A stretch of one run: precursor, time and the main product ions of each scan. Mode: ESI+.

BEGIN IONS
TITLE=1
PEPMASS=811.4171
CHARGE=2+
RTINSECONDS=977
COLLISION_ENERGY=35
666.2053 14
679.8304 14
680.5715 50
723.0659 13
736.7943 100
737.5432 24
788.7540 21
793.2911 5
794.1227 7
801.9933 7
1066.4684 5
1164.5316 11
1165.5485 15
1222.5587 8
END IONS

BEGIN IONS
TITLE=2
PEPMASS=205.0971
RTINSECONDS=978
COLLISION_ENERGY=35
188.1023 100
END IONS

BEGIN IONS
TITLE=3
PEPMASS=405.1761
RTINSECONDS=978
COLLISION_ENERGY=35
147.0164 23
284.1901 31
285.2446 28
295.2520 22
325.2240 38
326.0486 23
333.7997 59
359.2909 57
367.7580 44
371.2071 26
380.7518 49
387.2614 100
387.9333 40
396.2209 80
END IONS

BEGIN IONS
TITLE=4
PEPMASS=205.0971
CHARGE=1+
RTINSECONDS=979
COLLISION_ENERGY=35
188.0722 100
END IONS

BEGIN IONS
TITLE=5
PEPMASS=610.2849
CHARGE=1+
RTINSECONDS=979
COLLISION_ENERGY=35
195.1917 13
196.1934 5
236.2367 7
244.1805 6
365.3113 6
366.3434 12
369.2843 10
397.1954 48
398.2316 100
436.2455 6
437.1483 11
448.1961 41
449.2244 93
578.2822 32
END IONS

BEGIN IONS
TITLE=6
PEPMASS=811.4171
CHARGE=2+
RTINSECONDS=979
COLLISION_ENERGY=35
666.1955 9
680.2236 49
680.9362 15
722.7772 12
723.6211 6
736.7684 100
737.5093 33
788.3322 11
788.9525 10
794.0278 7
1066.4082 8
1164.4633 7
1165.5535 17
1222.5044 8
END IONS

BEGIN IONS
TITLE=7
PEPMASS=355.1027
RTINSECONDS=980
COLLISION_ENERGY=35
147.0359 4
163.1308 100
193.1674 10
205.2374 6
243.1996 7
267.1791 7
310.1326 32
313.7372 4
317.1872 3
327.1986 3
337.2285 17
END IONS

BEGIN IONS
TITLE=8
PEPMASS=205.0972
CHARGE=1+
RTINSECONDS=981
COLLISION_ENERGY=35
188.0851 100
END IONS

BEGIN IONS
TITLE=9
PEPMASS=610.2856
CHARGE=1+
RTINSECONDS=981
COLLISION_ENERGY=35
195.0716 15
196.1559 6
236.1897 8
244.1178 6
365.3906 5
366.3368 11
369.2832 7
397.2152 48
398.2386 96
436.2255 7
437.2548 14
448.2355 47
449.3334 100
578.3351 35
END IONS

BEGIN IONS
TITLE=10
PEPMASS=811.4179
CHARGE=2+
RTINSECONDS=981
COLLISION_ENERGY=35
666.4152 17
680.0076 24
680.6113 48
722.8148 14
736.8004 100
737.4547 35
788.5001 25
793.2993 6
794.1063 8
1066.4722 8
1164.5291 8
1165.5654 17
1166.5857 6
1222.5782 6
END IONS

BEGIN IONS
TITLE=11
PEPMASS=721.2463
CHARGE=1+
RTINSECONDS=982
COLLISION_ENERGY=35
205.0764 100
498.9548 6
516.9522 5
540.2379 5
END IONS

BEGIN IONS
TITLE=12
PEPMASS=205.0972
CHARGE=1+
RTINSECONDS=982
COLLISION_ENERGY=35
188.1075 100
END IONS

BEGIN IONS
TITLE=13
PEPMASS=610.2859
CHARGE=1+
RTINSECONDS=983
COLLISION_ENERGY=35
195.0800 14
196.1675 7
244.1494 5
365.2569 7
366.2080 15
368.2432 6
369.2963 11
397.2075 51
398.2437 93
436.1379 8
437.1609 14
448.1699 47
449.2013 100
578.2940 38
END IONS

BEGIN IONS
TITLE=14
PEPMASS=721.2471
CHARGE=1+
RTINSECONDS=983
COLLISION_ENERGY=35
205.0323 100
355.0090 4
480.8483 4
498.7805 12
666.7576 3
703.3912 4
END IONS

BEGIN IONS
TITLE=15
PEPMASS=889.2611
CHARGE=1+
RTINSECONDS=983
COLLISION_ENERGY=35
287.1185 56
329.0406 33
383.2954 19
401.1948 17
419.2019 85
449.0805 100
565.1704 15
581.0208 94
594.7614 20
610.9843 49
707.4764 14
727.0428 28
743.0703 37
756.7789 62
END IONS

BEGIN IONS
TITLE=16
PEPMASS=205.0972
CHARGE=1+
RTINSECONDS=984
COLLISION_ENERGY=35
188.0943 100
END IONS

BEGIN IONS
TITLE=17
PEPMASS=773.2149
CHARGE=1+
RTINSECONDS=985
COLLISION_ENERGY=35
303.0598 42
345.1168 3
413.1475 4
449.1831 14
465.0175 100
610.8866 42
626.9892 46
END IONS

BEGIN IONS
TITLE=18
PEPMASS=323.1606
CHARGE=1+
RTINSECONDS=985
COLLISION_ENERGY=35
129.1609 3
144.9673 4
147.1772 4
177.0611 100
259.9678 17
277.0250 4
305.1127 9
END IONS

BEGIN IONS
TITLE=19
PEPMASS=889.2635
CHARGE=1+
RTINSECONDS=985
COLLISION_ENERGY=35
287.1637 39
329.1735 19
353.3277 11
383.1868 20
419.0388 100
445.3060 32
448.9606 66
491.1271 20
581.0468 50
610.7936 34
611.5391 10
737.3032 15
742.9079 28
756.7488 12
END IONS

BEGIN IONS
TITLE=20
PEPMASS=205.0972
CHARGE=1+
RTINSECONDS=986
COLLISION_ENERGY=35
188.1092 100
END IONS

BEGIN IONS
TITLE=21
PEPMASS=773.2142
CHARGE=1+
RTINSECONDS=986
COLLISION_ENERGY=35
303.1980 38
345.1609 3
449.0858 12
465.0983 100
610.9579 37
626.8483 51
END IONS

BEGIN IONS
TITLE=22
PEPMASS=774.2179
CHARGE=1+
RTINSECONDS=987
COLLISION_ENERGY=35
303.1607 38
345.1757 4
449.1221 10
465.0078 100
610.9247 46
626.9061 59
END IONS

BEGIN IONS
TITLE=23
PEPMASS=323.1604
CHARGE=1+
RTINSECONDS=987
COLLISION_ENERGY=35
130.0716 5
144.9919 4
147.1779 3
161.1647 19
177.0675 100
260.0352 17
276.9918 3
305.0993 10
END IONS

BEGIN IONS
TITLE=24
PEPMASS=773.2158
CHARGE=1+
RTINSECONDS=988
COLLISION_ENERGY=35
303.0970 43
345.1602 3
449.1622 9
465.0729 100
611.0125 39
626.9410 56
END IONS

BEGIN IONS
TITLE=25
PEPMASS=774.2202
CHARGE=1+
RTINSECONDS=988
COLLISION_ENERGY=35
303.1617 36
345.1296 3
449.0518 11
465.0203 100
610.9507 40
626.8922 55
END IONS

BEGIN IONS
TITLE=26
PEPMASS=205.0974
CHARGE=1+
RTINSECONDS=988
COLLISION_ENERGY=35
188.1105 100
END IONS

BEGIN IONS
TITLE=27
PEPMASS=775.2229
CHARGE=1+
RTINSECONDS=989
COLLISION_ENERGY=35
272.3281 15
302.9705 31
304.2456 68
305.1364 25
464.9897 100
465.8750 50
467.0641 84
564.1239 14
594.9299 13
610.9088 18
613.0187 13
626.9354 22
628.9037 55
692.7870 56
END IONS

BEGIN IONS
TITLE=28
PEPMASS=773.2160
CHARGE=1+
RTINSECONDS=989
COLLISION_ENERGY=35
303.0525 36
449.1441 10
465.0065 100
610.9570 35
626.9515 53
END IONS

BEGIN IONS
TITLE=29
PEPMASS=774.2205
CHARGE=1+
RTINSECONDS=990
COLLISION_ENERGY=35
303.0916 37
449.0549 13
465.0194 100
610.9641 45
626.8994 56
END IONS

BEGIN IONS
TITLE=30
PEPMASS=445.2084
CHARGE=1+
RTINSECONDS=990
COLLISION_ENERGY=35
223.1645 27
264.9942 73
283.2621 29
290.2598 19
306.8930 37
316.1190 24
325.1509 33
326.1625 28
348.2088 21
385.1613 37
401.7104 27
423.9939 18
427.0759 100
436.3415 49
END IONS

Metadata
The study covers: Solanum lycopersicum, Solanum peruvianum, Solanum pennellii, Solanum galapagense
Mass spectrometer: LTQ-FT (Thermo Fisher Scientific)
This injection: tissue: fruit; cultivar: LA1408; organism: Solanum galapagense
Title: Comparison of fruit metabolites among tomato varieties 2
